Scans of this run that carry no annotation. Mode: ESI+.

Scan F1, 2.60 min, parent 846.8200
158.9642 245
174.9382 156
226.9516 999
242.9256 500
294.9382 86
362.9267 467
378.9009 186
424.0787 103
430.9142 691
446.8885 241
498.9018 263
566.8898 256
634.8738 164
702.8647 135

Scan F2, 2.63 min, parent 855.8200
90.9774 87
92.0413 54
106.9513 85
158.9649 82
174.9386 72
226.9519 999
242.9258 754
243.9427 157
294.9395 100
310.9139 84
362.9266 198
378.8983 170
379.9152 88
430.9140 68

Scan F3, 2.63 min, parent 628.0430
90.9771 148
106.9511 84
158.9641 105
220.1058 571
220.9343 196
226.9510 207
242.9256 81
251.0019 74
288.9217 999
356.0919 762
357.0943 74
396.0859 74
424.0791 480
425.0825 82

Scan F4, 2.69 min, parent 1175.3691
689.2123 26
747.1846 12
851.2650 80
852.2702 19
1013.3173 999
1014.3209 325
1175.3710 583

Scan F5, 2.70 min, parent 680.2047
185.0423 347
199.9905 20
214.0068 43
254.1498 46
298.1394 40
313.1870 122
314.1901 20
316.1502 47
357.1770 724
358.1799 127
599.1799 999
599.6815 541
600.1827 183
680.2062 681

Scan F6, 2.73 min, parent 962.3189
85.0291 384
86.0325 19
97.0290 108
109.0288 19
127.0393 308
134.0451 137
145.0497 999
146.0533 53
163.0602 501
164.0634 23
271.0809 29
289.0921 52
325.1130 327
326.1156 41

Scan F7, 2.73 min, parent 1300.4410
97.0290 87
102.0555 24
127.0392 271
130.0501 79
145.0497 999
146.0530 48
148.0605 254
163.0601 413
271.0818 43
289.0917 98
325.1129 821
326.1165 83
689.2113 31
851.2600 27

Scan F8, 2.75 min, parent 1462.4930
127.0393 312
145.0497 999
146.0528 47
148.0608 116
163.0603 337
271.0807 48
289.0919 104
325.1131 936
326.1174 80
527.1582 49
689.2110 132
690.2142 35
851.2653 97
852.2590 32

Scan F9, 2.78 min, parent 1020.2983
85.0288 62
92.0485 340
137.9705 69
145.0498 253
198.1242 108
365.1047 260
527.1584 449
591.1493 634
689.2098 614
690.2152 123
753.2068 98
851.2658 999
852.2687 207
873.2491 114

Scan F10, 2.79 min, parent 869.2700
365.1057 327
366.1095 30
527.1588 999
528.1628 186
615.2114 15

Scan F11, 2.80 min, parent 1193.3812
92.0414 15
145.0496 11
277.0894 15
365.1067 80
366.1107 11
527.1590 336
528.1647 57
689.2116 999
690.1102 12
690.2166 174
851.2653 587
852.2696 172
1193.3646 11

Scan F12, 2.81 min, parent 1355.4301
186.0437 17
277.0900 22
341.7532 16
365.1055 162
485.3942 18
527.1578 172
528.1611 27
689.2121 771
690.2183 110
851.2646 999
852.2676 261
1013.3214 554
1014.3245 213
1353.2705 22

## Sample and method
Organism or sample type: Nostoc punctiforme
Acquired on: Q Exactive
Preparation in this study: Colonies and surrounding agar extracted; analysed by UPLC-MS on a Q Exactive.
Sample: genotype: pks2 knockout; extract: colony and surrounding agar; strain: ATCC 29133 (PCC 73102)
Project: Nostoc punctiforme ATCC 29133
